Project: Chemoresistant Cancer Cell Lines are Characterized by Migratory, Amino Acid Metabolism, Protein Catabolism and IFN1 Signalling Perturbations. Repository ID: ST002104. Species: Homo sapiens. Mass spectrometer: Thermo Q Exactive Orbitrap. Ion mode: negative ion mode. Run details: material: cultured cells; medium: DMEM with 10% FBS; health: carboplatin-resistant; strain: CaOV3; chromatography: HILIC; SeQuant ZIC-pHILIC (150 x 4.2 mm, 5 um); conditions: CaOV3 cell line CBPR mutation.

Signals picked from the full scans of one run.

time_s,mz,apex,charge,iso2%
269,228.204,6.4e5,-,-
270,189.542,5.0e6,2,-
270,203.869,5.0e6,-,-
270,205.867,4.4e6,-,-
270,116.934,3.4e6,-,-
270,597.386,3.0e6,-,-
270,514.672,2.7e6,1,-
270,271.018,2.5e6,2,-
270,344.035,2.4e6,2,-
270,357.061,2.2e6,-,-
270,298.155,1.3e6,-,-
270,190.054,1.3e6,-,-
270,272.017,1.2e6,-,-
270,171.066,1.1e6,-,-
270,500.656,1.1e6,-,-
270,604.966,1.0e6,-,-
270,364.993,9.9e5,-,-
270,302.114,9.6e5,-,-
270,255.063,9.1e5,-,-
270,261.137,8.7e5,-,-
270,548.490,8.7e5,-,-
270,184.098,8.4e5,-,-
270,259.013,7.5e5,-,-
270,131.071,7.5e5,-,-
270,1004.332,7.1e5,-,-
270,487.649,7.1e5,-,-
270,167.531,6.4e5,-,-
270,185.082,6.1e5,-,-
271,515.024,4.4e6,-,-
271,518.027,4.0e6,1,42
271,517.026,3.5e6,-,-
271,96.970,2.7e6,-,-
271,909.229,2.1e6,1,29
271,158.082,1.5e6,-,-
271,229.134,8.1e5,-,-
271,470.027,7.8e5,-,-
271,501.664,7.6e5,2,-
271,342.145,6.6e5,-,-
272,490.087,1.4e6,-,-
272,492.085,7.6e5,-,-
272,606.963,7.6e5,-,-
272,576.946,7.3e5,-,-
273,548.990,8.0e5,-,-
273,543.043,5.8e5,-,-
274,220.065,2.6e6,1,-
274,187.007,2.2e6,-,-
274,1096.989,1.2e6,1,61
274,1095.986,8.5e5,-,-
274,328.151,6.6e5,-,-
274,517.106,5.9e5,-,-
275,547.490,7.2e5,-,-
275,578.947,9.0e5,-,-
275,201.180,8.4e5,-,-
277,198.865,7.6e5,-,-
279,479.196,2.3e6,-,-
280,188.093,2.9e6,1,-
280,218.828,7.9e5,-,-
280,374.732,6.0e5,-,-
281,392.697,1.3e6,-,-
281,577.953,1.1e6,-,-
281,394.696,1.1e6,-,-
281,307.761,7.1e5,-,-
282,390.700,7.4e5,-,-
283,480.200,7.2e5,-,-
284,185.106,2.5e6,2,-
285,351.102,1.6e6,1,-
286,228.127,9.1e5,-,-
286,675.389,7.8e5,1,-
288,613.388,1.4e6,-,-
290,433.140,5.9e5,-,-
292,174.986,2.0e6,-,-
293,122.898,9.3e5,-,-
301,159.887,1.2e6,-,-
301,295.768,9.2e5,-,-
303,185.868,2.2e6,-,-
303,300.758,6.7e5,-,-
304,172.991,3.1e6,-,-
304,118.897,2.6e6,-,-
304,209.827,2.3e6,-,-
304,187.866,2.2e6,-,-
304,283.848,1.7e6,-,-
305,166.054,3.8e6,-,-
306,318.724,1.3e6,-,-
306,293.770,6.2e5,-,-
307,227.793,3.7e6,-,-
309,100.985,7.3e5,-,-
310,144.975,5.9e5,-,-
311,387.693,4.6e6,-,-
311,161.884,9.1e5,-,-
311,384.700,6.9e5,-,-
315,370.782,9.6e5,-,-
316,374.779,6.7e5,-,-
318,281.850,1.7e6,-,-
323,113.989,1.2e6,-,-
324,389.691,9.7e5,-,-
326,89.024,4.8e6,-,-
326,100.985,7.2e5,-,-
326,372.781,1.3e6,-,-
328,301.814,8.2e5,-,-
332,295.866,7.2e5,-,-
335,307.112,4.8e6,1,5
335,178.051,2.1e6,1,-
338,98.934,1.2e6,-,-
339,351.102,1.8e6,-,-
346,478.624,8.7e5,-,-
346,297.864,6.3e5,-,-
349,276.799,9.5e5,-,-
350,274.801,8.0e5,-,-
353,212.800,3.7e6,-,-
354,328.664,1.8e6,-,-
354,428.560,5.8e5,-,-
355,474.628,4.8e6,-,-
355,330.662,4.7e6,-,-
355,334.657,3.3e6,-,-
355,216.795,3.2e6,-,-
355,476.626,2.8e6,1,-
355,470.632,2.0e6,-,-
355,530.454,1.5e6,-,-
355,528.456,1.4e6,-,-
355,532.451,1.3e6,-,-
355,526.459,7.3e5,-,-
356,89.024,4.5e6,-,-
356,218.793,8.2e5,-,-
356,534.449,6.1e5,-,-
357,336.655,1.0e6,-,-
358,430.558,7.7e5,-,-
358,432.555,6.8e5,-,-
361,199.884,1.4e6,-,-
361,290.815,1.0e6,-,-
361,171.871,7.4e5,-,-
362,96.935,2.4e6,-,-
366,559.564,5.9e5,-,-
366,472.630,4.7e6,-,-
366,561.562,1.4e6,-,-
366,565.558,1.3e6,-,-
367,238.756,2.6e6,-,-
367,288.816,8.3e5,-,-
367,567.556,6.2e5,-,-
368,189.837,2.9e6,-,-
369,213.899,1.5e6,-,-
370,210.882,1.3e6,-,-
370,201.165,7.2e5,-,-
371,169.873,8.8e5,-,-
371,304.830,6.6e5,-,-
371,223.843,6.0e5,-,-
372,563.560,2.0e6,-,-
373,89.024,4.3e6,-,-
373,215.898,1.3e6,-,-
373,201.882,1.2e6,-,-
375,187.839,2.4e6,-,-
376,188.986,9.0e5,-,-
376,183.889,5.9e5,-,-
378,652.493,8.5e5,-,-
380,221.845,4.0e6,-,-
382,201.180,1.1e6,-,-
382,201.113,8.6e5,-,-
383,397.713,3.3e6,-,-
383,94.980,1.2e6,-,-
383,191.835,1.0e6,-,-
384,395.715,1.7e6,-,-
385,89.024,4.2e6,-,-
386,201.165,1.3e6,-,-
386,208.884,1.5e6,-,-
386,201.118,8.5e5,-,-
387,401.706,1.2e6,-,-
387,297.817,6.3e5,-,-
389,121.950,6.1e5,-,-
395,201.114,1.8e6,-,-
395,654.491,8.5e5,-,-
396,119.951,1.1e6,-,-
396,138.860,2.4e6,-,-
397,306.782,4.3e6,-,-
397,146.054,1.4e6,-,-
397,312.776,1.2e6,-,-
398,278.770,5.9e5,-,-
400,201.134,2.5e6,-,-
401,201.180,1.0e6,-,-
401,575.578,6.3e5,-,-
403,203.155,4.5e6,-,-
404,98.967,9.2e5,-,-
405,292.080,6.3e5,-,-
406,201.165,2.2e6,-,-
406,201.175,1.9e6,-,-
406,488.642,1.7e6,-,-
406,201.118,1.4e6,-,-
407,399.710,2.7e6,-,-
407,245.156,8.2e5,-,-
407,403.306,6.4e5,-,-
407,429.303,6.0e5,-,-
408,290.082,1.4e6,-,-
408,478.911,7.2e5,-,-
408,389.978,6.3e5,-,-
408,579.574,6.1e5,-,-
409,201.134,2.4e6,-,-
410,201.130,2.9e6,-,-
410,484.647,7.0e5,-,-
411,201.181,1.3e6,-,-
413,96.970,2.2e6,-,-
414,105.936,3.4e6,-,-
414,201.124,1.5e6,-,-
414,230.827,6.3e5,-,-
415,407.656,1.7e6,-,-
415,293.176,1.5e6,1,-
415,489.302,1.5e6,-,-
415,670.459,8.1e5,-,-
415,381.203,7.1e5,-,-
416,587.201,3.0e6,1,-
416,486.645,1.4e6,-,-
416,238.108,7.9e5,-,-
416,201.191,5.9e5,-,-
416,490.641,1.0e6,-,-
416,713.473,8.1e5,1,43
416,317.884,7.1e5,-,-
416,178.873,6.2e5,-,-
416,143.108,6.2e5,-,-
417,577.576,8.1e5,-,-
417,228.205,7.4e5,-,-
417,221.862,6.1e5,-,-
418,94.980,1.2e6,-,-
419,171.102,8.5e5,-,-
419,597.304,8.1e5,1,-
419,522.283,7.2e5,-,-
419,319.760,6.1e5,-,-
420,487.305,4.4e6,1,-
420,585.203,2.7e6,1,-
420,583.525,1.5e6,-,-
420,154.087,1.2e6,-,-
420,385.234,1.2e6,-,-
420,589.199,1.1e6,-,-
420,242.176,6.1e5,-,-
420,228.829,5.9e5,-,-
421,492.594,5.0e6,-,-
421,490.596,4.1e6,-,-
421,399.666,3.9e6,-,-
421,494.592,3.5e6,-,-
421,581.527,1.9e6,-,-
421,107.934,1.8e6,-,-
421,237.125,1.5e6,-,-
421,496.589,1.4e6,-,-
421,488.599,1.3e6,-,-
421,579.528,1.3e6,-,-
421,672.457,8.8e5,-,-
422,281.059,1.8e6,2,-
422,448.307,1.8e6,1,-
422,299.815,9.6e5,-,-
422,585.522,8.4e5,-,-
422,219.864,7.6e5,-,-
422,753.511,6.2e5,-,-
423,261.137,1.4e6,-,-
423,241.072,1.2e6,-,-
423,200.142,1.0e6,-,-
423,527.345,8.9e5,-,-
423,333.091,8.1e5,-,-
423,288.156,7.9e5,-,-
423,391.285,6.0e5,-,-
424,171.066,2.5e6,-,-
424,242.187,2.2e6,-,-
424,149.061,1.6e6,-,-
424,110.025,1.1e6,-,-
424,242.995,8.0e5,-,-
424,181.992,7.0e5,-,-
424,174.059,6.4e5,-,-
425,127.040,4.8e6,-,-
425,805.385,3.8e6,1,16
425,241.996,2.3e6,-,-
425,823.395,1.6e6,-,-
425,253.557,1.1e6,-,-
425,157.087,8.9e5,-,-
425,142.100,8.4e5,-,-
425,145.087,6.1e5,-,-
426,165.056,2.5e6,-,-
426,1031.553,1.8e6,1,-
426,255.113,1.5e6,-,-
426,508.121,1.3e6,-,-
426,579.217,1.2e6,-,-
426,464.302,1.1e6,-,-
426,208.011,9.2e5,-,-
426,580.219,8.1e5,-,-
426,185.082,6.9e5,-,-
426,414.970,6.3e5,-,-
426,187.097,5.8e5,-,-
426,134.047,5.0e6,-,-
426,150.989,4.6e6,-,-
426,135.045,2.4e6,-,-
426,742.141,2.4e6,1,-
426,160.044,1.8e6,-,-
426,102.064,1.8e6,-,-
426,305.023,1.6e6,-,-
426,157.050,1.6e6,-,-
426,372.156,1.3e6,-,-
426,203.002,1.3e6,-,-
426,143.071,1.1e6,-,-
426,273.132,1.1e6,-,-
426,289.119,1.1e6,-,-
426,485.626,9.3e5,-,-
426,474.663,7.7e5,-,-
426,159.056,6.0e5,-,-
426,93.034,6.0e5,-,-
426,177.018,5.8e5,-,-
426,93.032,5.7e5,-,-
427,116.934,4.7e6,-,-
427,206.046,4.7e6,-,-
427,724.131,3.9e6,1,-
427,294.799,3.5e6,-,-
427,209.045,3.3e6,-,-
427,238.072,3.2e6,-,-
427,149.028,2.8e6,-,-
427,292.801,2.5e6,-,-
427,134.061,2.4e6,-,-
427,126.002,2.2e6,-,-
427,296.082,2.1e6,-,-
427,707.104,2.0e6,1,-
427,328.151,2.0e6,-,-
427,169.992,2.0e6,-,-
427,257.078,2.0e6,-,-
427,144.045,1.9e6,-,-
427,237.960,1.9e6,-,-
427,296.798,1.6e6,-,-
427,192.981,1.6e6,-,-
427,383.732,1.5e6,-,-
427,172.040,1.5e6,-,-
427,207.865,1.4e6,-,-
427,259.075,1.4e6,-,-
427,142.051,1.4e6,-,-
427,88.263,1.4e6,-,-
427,595.176,1.3e6,-,-
427,156.066,1.1e6,-,-
427,385.730,1.0e6,-,-
427,682.206,9.1e5,-,-
427,173.045,9.0e5,-,-
427,111.020,7.4e5,-,-
427,98.061,7.0e5,-,-
427,195.045,6.1e5,-,-
427,185.045,5.9e5,-,-
428,146.028,4.2e6,1,-
428,808.166,3.0e6,1,28
428,598.211,1.7e6,1,-
428,777.177,1.4e6,-,-
428,415.049,7.9e5,-,-
428,381.733,7.1e5,-,-
428,357.063,7.0e5,-,-
428,873.190,6.7e5,-,-
429,306.156,3.4e6,-,-
429,127.897,2.6e6,-,-
429,394.696,2.1e6,-,-
429,200.165,1.2e6,-,-
430,254.698,1.9e6,-,-
430,390.699,1.2e6,-,-
430,729.086,7.9e5,-,-
430,514.673,7.1e5,-,-
430,705.157,6.9e5,-,-
431,305.763,3.7e6,-,-
431,392.698,2.5e6,-,-
431,244.155,1.9e6,1,-
431,375.030,1.3e6,1,-
431,374.732,1.1e6,-,-
431,307.761,9.8e5,-,-
431,396.694,9.4e5,-,-
431,344.036,7.5e5,-,-
432,301.767,3.3e6,-,-
432,383.697,2.1e6,-,-
432,483.628,1.2e6,-,-
432,144.066,9.9e5,-,-
433,385.695,1.7e6,-,-
433,287.797,1.1e6,-,-
433,481.630,1.0e6,-,-
433,255.032,6.1e5,-,-
433,376.730,6.0e5,-,-
434,125.035,1.8e6,-,-
434,578.946,1.0e6,-,-
434,634.348,6.6e5,1,-
435,227.103,1.0e6,-,-
435,101.024,6.5e5,-,-
435,89.024,3.9e6,-,-
435,87.045,3.7e6,-,-
435,579.951,1.4e6,1,33
435,198.865,8.9e5,-,-
435,174.023,8.8e5,-,-
435,267.478,6.0e5,-,-
435,266.478,6.0e5,-,-
436,637.131,1.9e6,1,22
436,577.953,1.3e6,-,-
437,606.962,8.5e5,-,-
438,548.489,9.2e5,2,-
439,1096.989,1.4e6,1,63
439,125.024,7.6e5,-,-
439,557.090,5.8e5,-,-
440,257.513,3.7e6,2,-
440,302.978,1.1e6,-,-
440,1095.986,1.1e6,-,-
440,543.043,6.2e5,1,55
441,518.027,3.5e6,1,34
441,517.026,2.5e6,-,-
441,258.512,1.9e6,2,-
441,271.018,1.3e6,2,-
441,301.979,1.1e6,-,-
441,576.946,9.2e5,-,-
441,604.965,8.0e5,-,-
441,909.229,5.8e5,1,27
442,515.024,2.9e6,-,-
